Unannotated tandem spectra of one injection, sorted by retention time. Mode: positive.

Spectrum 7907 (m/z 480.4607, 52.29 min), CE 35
183.222	11
197.971	20
252.246	21
261.151	12
272.293	11
317.124	29
327.860	9
339.407	32
360.893	32
386.158	36
390.297	17
403.225	18
408.291	12
420.880	27
424.651	16
435.207	11
438.766	20
445.360	27
457.665	12
462.203	100
462.960	98
463.569	14

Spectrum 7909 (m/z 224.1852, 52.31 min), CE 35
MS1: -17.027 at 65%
178.037	4
182.864	80
200.830	4
207.057	100
208.092	19
209.991	2

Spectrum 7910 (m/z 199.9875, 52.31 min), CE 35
83.054	2
97.056	2
158.882	100
181.033	2
182.006	3
183.159	3

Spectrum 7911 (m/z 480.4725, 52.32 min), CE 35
169.201	26
180.177	11
309.339	14
325.018	20
346.265	14
351.329	44
370.705	15
378.945	20
380.850	21
383.166	15
422.476	17
424.935	10
426.167	27
434.437	28
435.368	13
436.526	20
438.762	18
448.346	17
452.912	11
456.652	11
462.153	51
463.178	100

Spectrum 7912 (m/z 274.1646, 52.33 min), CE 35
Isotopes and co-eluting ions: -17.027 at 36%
211.161	3
232.106	2
232.795	2
238.994	21
256.277	16
256.971	100
259.294	3

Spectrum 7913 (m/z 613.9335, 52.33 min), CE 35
279.179	35
325.242	16
377.464	36
441.056	23
490.108	37
495.684	25
511.824	100
555.302	25
595.385	63
596.559	18

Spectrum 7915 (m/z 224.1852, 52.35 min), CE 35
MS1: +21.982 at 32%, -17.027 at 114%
178.091	3
180.005	2
182.875	98
200.840	5
207.049	100
207.991	21
209.841	3

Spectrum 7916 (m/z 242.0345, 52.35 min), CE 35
78.894	11
97.084	10
97.999	4
101.024	5
109.005	10
110.848	4
121.049	7
148.928	4
155.013	4
157.994	11
162.860	14
177.049	4
182.095	9
187.178	5
200.983	100
205.264	38
206.157	7
207.200	7
208.263	4
224.226	52
225.033	13
233.214	9

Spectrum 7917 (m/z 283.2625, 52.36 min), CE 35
94.865	13
106.938	4
109.082	18
111.043	11
121.039	5
123.137	10
135.079	18
137.069	4
149.090	16
151.137	4
163.165	5
165.052	4
169.022	5
195.133	5
208.969	4
225.079	4
237.035	6
239.050	7
240.922	15
241.973	11
247.174	40
265.187	100

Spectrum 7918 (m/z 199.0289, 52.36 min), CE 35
66.941	21
68.946	56
72.025	22
78.989	20
81.074	46
82.983	100
85.924	21
92.967	48
95.001	49
97.011	89
100.000	38
107.005	59
111.023	62
114.072	33
120.928	55
124.977	34
128.031	37
138.980	17
157.979	79
163.024	22
180.141	24
181.059	63

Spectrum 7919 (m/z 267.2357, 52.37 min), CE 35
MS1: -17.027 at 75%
94.863	10
97.032	16
109.018	17
123.003	14
139.124	7
149.070	11
150.964	15
169.080	20
179.082	11
185.143	8
197.074	8
207.083	16
209.143	20
211.054	13
221.172	17
226.058	8
231.250	8
235.000	23
238.966	19
249.164	100
250.113	26
250.996	11

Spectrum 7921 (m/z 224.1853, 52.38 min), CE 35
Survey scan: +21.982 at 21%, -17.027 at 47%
177.998	3
182.908	74
193.163	2
200.800	5
206.195	9
207.122	100
208.037	20

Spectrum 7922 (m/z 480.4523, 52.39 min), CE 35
159.116	12
169.170	18
198.142	12
227.230	19
234.935	10
243.159	13
264.897	11
289.335	11
362.383	15
371.140	18
393.367	21
408.313	10
416.987	29
421.247	10
423.135	38
432.690	15
434.361	12
435.262	34
438.717	10
445.035	36
462.518	100
463.430	83

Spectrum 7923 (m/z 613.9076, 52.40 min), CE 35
209.055	9
346.287	38
355.119	10
363.337	10
405.431	27
411.073	19
461.952	15
469.328	16
508.052	10
558.495	22
559.949	41
561.370	12
584.816	21
585.848	24
594.950	24
595.982	100
596.645	20
611.756	25

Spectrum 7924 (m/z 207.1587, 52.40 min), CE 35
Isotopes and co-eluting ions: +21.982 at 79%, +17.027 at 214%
88.972	19
133.025	47
144.984	26
147.131	2
151.100	100
161.074	2
162.953	2
166.011	3
179.179	3
189.130	9

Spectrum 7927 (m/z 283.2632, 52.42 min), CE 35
95.007	18
96.946	5
121.044	5
122.999	7
135.059	22
137.010	7
149.154	18
151.021	9
155.134	5
163.148	7
183.119	4
194.902	4
199.093	4
209.186	4
222.982	3
225.031	8
236.809	5
239.145	4
241.142	11
247.289	40
265.120	100
266.868	4

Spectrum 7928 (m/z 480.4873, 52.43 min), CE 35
182.910	13
184.954	10
191.178	9
241.129	8
313.329	13
335.253	14
337.318	21
344.402	35
349.322	15
370.864	8
377.380	8
381.039	21
387.450	10
413.216	11
422.219	13
438.829	23
444.124	11
445.113	10
448.454	11
451.889	12
462.263	100
463.309	51

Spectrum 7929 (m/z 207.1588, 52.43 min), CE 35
89.036	17
132.984	49
145.075	30
149.037	4
151.000	100
165.958	3
178.981	3
189.113	8
191.051	2

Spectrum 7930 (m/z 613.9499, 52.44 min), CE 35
238.817	48
264.011	46
353.054	27
358.108	55
408.232	75
424.893	48
448.790	34
498.228	51
504.039	58
539.592	81
548.420	51
568.561	66
578.220	100
587.954	60
589.260	67
595.814	39
597.416	62
599.402	30

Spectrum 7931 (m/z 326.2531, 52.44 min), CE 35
176.915	5
186.124	5
206.142	6
212.207	8
213.098	6
214.798	20
228.144	10
232.989	18
250.730	8
263.086	6
264.225	4
267.254	7
268.263	18
269.217	20
270.216	100
281.288	4
284.950	18
290.278	8
298.262	11
306.199	6
308.110	52
309.178	90

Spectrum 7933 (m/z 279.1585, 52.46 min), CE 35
95.020	4
148.939	32
167.037	4
191.195	10
193.055	2
197.206	2
204.915	100
221.067	10
233.027	11
234.936	4
237.090	4
261.254	21
262.103	3
262.943	3
264.320	2

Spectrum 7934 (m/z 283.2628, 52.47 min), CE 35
94.940	20
96.964	10
107.117	6
108.951	17
111.041	9
121.072	12
123.037	9
135.121	16
149.110	13
153.069	6
155.150	6
163.022	9
177.187	17
183.033	9
209.165	6
225.158	5
237.092	6
239.031	6
241.268	9
247.268	47
265.159	100
267.066	7

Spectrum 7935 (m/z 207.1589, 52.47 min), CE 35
89.048	24
118.946	2
123.111	3
132.997	48
145.048	29
149.188	3
150.970	100
165.959	2
189.130	11

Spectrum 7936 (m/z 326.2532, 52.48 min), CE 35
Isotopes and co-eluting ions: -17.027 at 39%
123.071	3
151.838	4
153.136	6
174.949	3
194.877	4
215.001	25
228.134	14
233.245	9
251.105	15
265.334	2
266.754	6
269.033	87
270.241	86
273.886	4
281.102	17
284.119	2
284.948	21
290.000	6
291.132	7
297.322	6
308.151	46
309.127	100

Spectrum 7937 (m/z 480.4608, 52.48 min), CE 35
174.942	12
186.877	14
227.077	47
238.132	12
242.955	19
267.067	23
333.166	12
348.173	20
349.194	43
360.868	12
377.226	14
384.155	11
393.386	18
407.651	15
417.488	16
430.991	18
435.032	20
444.708	41
461.910	43
463.189	100
471.187	24
472.206	19

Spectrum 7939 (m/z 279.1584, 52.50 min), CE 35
94.885	4
135.069	3
148.980	22
166.819	4
191.136	11
201.074	4
204.032	4
204.880	100
220.100	2
221.195	6
232.932	7
235.141	2
237.266	3
261.229	15

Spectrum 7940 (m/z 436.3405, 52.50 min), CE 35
150.150	3
166.902	3
215.079	4
260.193	5
279.288	4
293.271	4
310.995	3
355.314	13
373.316	5
374.296	5
379.296	5
383.068	4
390.362	9
391.135	100
395.264	5
400.022	3
400.934	5
410.327	8
418.467	34
419.442	3
421.340	3
427.799	7

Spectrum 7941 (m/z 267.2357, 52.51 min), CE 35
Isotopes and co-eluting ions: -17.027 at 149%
81.013	5
82.937	6
95.101	6
97.059	6
123.097	12
149.105	7
169.099	17
171.150	5
173.043	6
179.141	6
182.889	6
202.948	5
209.137	45
211.154	14
221.174	8
223.044	7
231.091	18
234.945	26
238.927	6
249.138	100
250.045	18
251.000	5

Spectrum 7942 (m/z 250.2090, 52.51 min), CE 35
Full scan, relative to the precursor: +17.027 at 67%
80.970	3
115.095	11
115.904	9
116.958	12
118.926	3
129.908	5
136.139	6
140.183	2
146.114	6
147.025	8
172.161	4
174.024	100
176.093	13
180.178	23
189.110	5
189.971	2
204.090	18
208.878	34
222.120	14
226.874	3
231.981	75
232.980	37

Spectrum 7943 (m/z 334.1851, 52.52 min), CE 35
96.953	10
99.032	12
113.001	22
115.064	9
122.909	14
155.047	18
168.938	21
197.073	9
220.945	8
226.993	11
257.032	21
259.023	7
267.233	9
270.994	27
288.870	13
292.855	15
298.927	90
303.051	9
305.986	12
313.904	8
316.141	100
316.900	95

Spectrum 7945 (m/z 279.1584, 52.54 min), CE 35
95.035	2
148.974	27
151.110	2
163.128	3
167.064	6
175.176	2
180.843	2
190.967	7
204.900	100
219.781	3
221.050	11
233.031	6
235.047	5
237.105	3
239.042	2
251.081	4
258.072	2
261.180	24

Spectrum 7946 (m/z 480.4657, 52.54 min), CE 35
237.213	10
254.212	15
293.257	14
321.151	27
334.251	24
334.890	19
337.249	15
351.407	23
357.092	20
361.937	8
384.473	11
393.190	32
400.468	8
406.396	20
421.366	24
433.719	20
439.172	26
444.942	50
446.063	20
448.275	8
462.307	59
463.096	100

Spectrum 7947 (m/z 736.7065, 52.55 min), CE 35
446.466	28
526.917	40
609.095	57
638.179	83
645.327	55
688.180	28
701.489	88
718.544	100

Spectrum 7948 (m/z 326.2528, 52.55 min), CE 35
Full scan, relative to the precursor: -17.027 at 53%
153.003	11
212.145	6
213.097	10
215.014	18
223.218	5
228.273	5
229.258	20
233.104	14
238.141	6
248.105	7
251.112	15
263.113	4
265.222	5
268.167	11
269.071	73
270.249	82
281.257	13
284.884	23
291.176	5
307.350	13
308.172	62
309.244	100

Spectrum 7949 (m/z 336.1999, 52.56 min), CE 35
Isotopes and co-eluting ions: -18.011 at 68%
114.949	11
123.149	16
137.170	7
143.012	11
169.036	17
187.218	6
215.062	7
218.242	5
224.234	6
243.098	7
249.125	5
251.198	45
261.073	23
272.939	12
277.255	13
278.179	25
291.167	16
292.147	12
294.897	23
301.086	15
318.182	100
319.076	29

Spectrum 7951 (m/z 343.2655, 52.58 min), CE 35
255.133	4
269.154	3
297.284	8
298.367	3
307.261	2
325.198	100

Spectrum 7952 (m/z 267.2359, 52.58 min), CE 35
94.989	7
96.999	6
109.094	7
122.948	13
165.112	8
169.031	15
177.054	5
179.051	10
184.979	5
189.147	9
207.189	20
209.200	19
210.969	12
221.199	14
225.231	17
231.142	17
234.926	24
238.920	5
246.852	10
249.210	100
250.048	10
251.105	14

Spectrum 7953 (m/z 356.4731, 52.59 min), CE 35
172.975	2
174.199	2
175.118	2
227.019	3
257.262	2
269.003	5
293.176	8
296.322	3
307.099	2
310.100	5
311.213	9
314.780	18
320.107	5
321.287	5
338.271	100
339.335	11
348.084	5

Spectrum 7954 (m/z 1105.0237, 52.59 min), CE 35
911.629	99
1087.516	75
1095.797	100

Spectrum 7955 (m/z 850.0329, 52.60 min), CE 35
812.856	100
829.216	30
833.433	21

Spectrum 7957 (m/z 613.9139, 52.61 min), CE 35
259.145	27
269.095	20
307.219	33
311.342	22
351.116	18
355.283	18
357.011	16
402.435	19
427.037	55
441.735	32
452.436	34
459.961	24
464.457	27
475.049	90
496.568	70
515.713	24
543.624	17
555.004	18
567.489	45
569.958	100
596.710	17
604.732	38

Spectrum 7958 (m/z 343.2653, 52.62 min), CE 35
269.008	2
297.218	5
302.104	5
307.331	3
325.246	100
326.041	3

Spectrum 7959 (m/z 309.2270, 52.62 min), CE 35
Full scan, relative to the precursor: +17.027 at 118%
116.920	47
133.084	3
139.157	3
157.135	3
173.050	5
174.955	64
181.135	3
192.827	20
207.062	3
215.223	3
233.091	39
235.050	7
249.156	8
250.082	6
251.103	20
252.247	6
265.807	4
267.981	3
273.172	12
288.144	4
291.136	100
292.191	4

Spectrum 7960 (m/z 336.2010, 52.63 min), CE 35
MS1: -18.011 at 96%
97.029	7
109.045	10
114.995	14
123.132	48
141.145	11
169.113	8
201.050	7
241.108	13
251.140	12
273.245	10
274.332	9
276.032	15
278.972	9
287.310	17
290.054	18
291.054	24
294.789	19
301.277	12
308.336	13
318.203	100
318.987	41
327.380	38

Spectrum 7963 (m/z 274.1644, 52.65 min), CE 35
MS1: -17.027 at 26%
168.862	3
232.932	3
238.274	4
238.937	15
243.117	2
256.163	13
257.023	100

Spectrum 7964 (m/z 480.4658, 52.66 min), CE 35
139.083	8
164.950	8
277.246	15
281.170	14
306.139	8
350.318	24
356.398	16
392.147	20
393.112	13
401.097	18
417.151	20
419.081	10
422.376	49
423.236	16
434.014	10
435.187	8
438.270	21
439.397	23
446.358	9
462.269	100
463.179	45
477.836	16

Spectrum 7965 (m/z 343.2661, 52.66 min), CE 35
255.039	2
283.241	2
297.204	2
307.332	4
325.170	100

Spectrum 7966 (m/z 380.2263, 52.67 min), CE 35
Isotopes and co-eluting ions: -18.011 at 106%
189.109	4
212.074	4
252.104	3
255.215	3
297.186	11
300.037	4
305.036	5
318.224	5
320.901	5
322.316	7
323.707	3
334.105	8
336.206	9
339.038	17
342.296	3
344.362	12
345.314	4
349.281	4
357.098	3
362.180	100
363.187	4
371.186	12

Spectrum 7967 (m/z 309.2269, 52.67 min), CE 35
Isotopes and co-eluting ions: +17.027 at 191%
101.097	3
115.105	4
116.923	39
123.021	4
169.067	6
174.943	81
179.156	5
193.029	23
209.220	4
221.099	4
232.169	4
233.191	12
249.212	15
250.117	7
251.162	44
255.181	3
263.111	8
265.169	4
266.848	4
267.876	9
273.204	8
291.112	100

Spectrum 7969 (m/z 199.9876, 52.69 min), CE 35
82.993	3
83.940	2
158.934	100
181.124	4
182.090	4
183.050	3

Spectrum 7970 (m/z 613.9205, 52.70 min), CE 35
216.891	27
282.172	26
297.092	15
312.892	17
352.175	41
374.198	39
376.232	23
457.184	16
466.570	15
483.302	41
505.396	16
515.341	25
516.009	43
522.012	21
539.544	98
553.643	33
577.899	16
583.362	27
585.873	100
590.867	27
592.556	46
595.426	42

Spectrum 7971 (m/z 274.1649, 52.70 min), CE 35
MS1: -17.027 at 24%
230.104	3
233.062	2
239.018	16
257.080	100

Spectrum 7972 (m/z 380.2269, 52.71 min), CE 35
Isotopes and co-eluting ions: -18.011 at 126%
111.064	7
171.047	14
174.972	12
181.219	7
213.136	9
261.982	15
284.746	8
298.901	8
319.302	9
321.379	10
322.308	10
325.386	9
327.108	7
334.245	18
336.160	17
339.306	18
343.889	9
344.722	16
360.385	8
362.101	100
363.143	21
377.899	10

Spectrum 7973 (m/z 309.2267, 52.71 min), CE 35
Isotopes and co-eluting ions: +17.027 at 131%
115.125	5
116.972	59
134.959	6
149.066	5
163.052	8
174.991	68
193.126	17
209.063	4
221.162	12
233.190	19
249.121	6
251.074	47
255.166	3
265.237	4
265.974	4
267.116	5
267.840	21
273.255	10
277.227	4
286.081	4
291.079	100
291.923	4

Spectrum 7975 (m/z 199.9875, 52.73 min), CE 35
158.893	100

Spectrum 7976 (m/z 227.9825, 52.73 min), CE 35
169.011	5
186.950	100
191.088	2
193.139	3
209.125	5
210.072	8
211.144	9

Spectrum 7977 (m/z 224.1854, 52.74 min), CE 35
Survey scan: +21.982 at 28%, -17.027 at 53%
177.953	2
179.954	2
182.863	72
200.959	3
206.959	100
208.103	18

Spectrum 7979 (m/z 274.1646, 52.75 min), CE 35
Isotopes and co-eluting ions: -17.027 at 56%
169.099	2
232.888	3
239.030	18
257.033	100

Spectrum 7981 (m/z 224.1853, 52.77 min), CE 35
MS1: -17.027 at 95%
178.021	3
182.928	70
200.852	4
206.173	5
207.082	100
208.108	16

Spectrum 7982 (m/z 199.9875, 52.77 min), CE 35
82.036	2
82.958	3
94.066	2
96.085	3
97.014	3
97.970	4
100.030	2
111.053	3
122.078	2
129.026	3
158.916	100
181.077	6
182.051	2
183.047	3

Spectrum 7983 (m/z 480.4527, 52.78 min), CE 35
141.181	53
161.172	23
210.182	21
241.114	30
297.071	23
306.292	20
334.959	22
364.774	33
383.207	38
399.049	19
408.420	27
417.803	18
421.291	23
422.450	90
423.158	43
437.064	16
444.251	55
452.071	27
461.530	65
462.554	100
463.355	21
465.919	41

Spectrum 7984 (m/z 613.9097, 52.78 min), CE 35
266.978	19
280.015	15
281.173	70
327.353	38
373.209	31
397.210	33
521.452	22
539.502	30
549.732	24
550.856	56
567.803	33
578.131	31
583.235	36
596.220	100

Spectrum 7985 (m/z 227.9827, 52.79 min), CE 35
95.013	2
99.084	3
109.028	4
121.162	2
165.086	3
168.028	4
168.986	13
169.905	5
181.010	3
182.107	3
186.882	100
191.200	3
193.191	4
207.138	5
209.106	19
210.072	34
211.110	27

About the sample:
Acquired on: LTQ-FT (Thermo Fisher Scientific)
Sample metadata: blank or medium control
Title: LC-MS analysis of parsley
Repository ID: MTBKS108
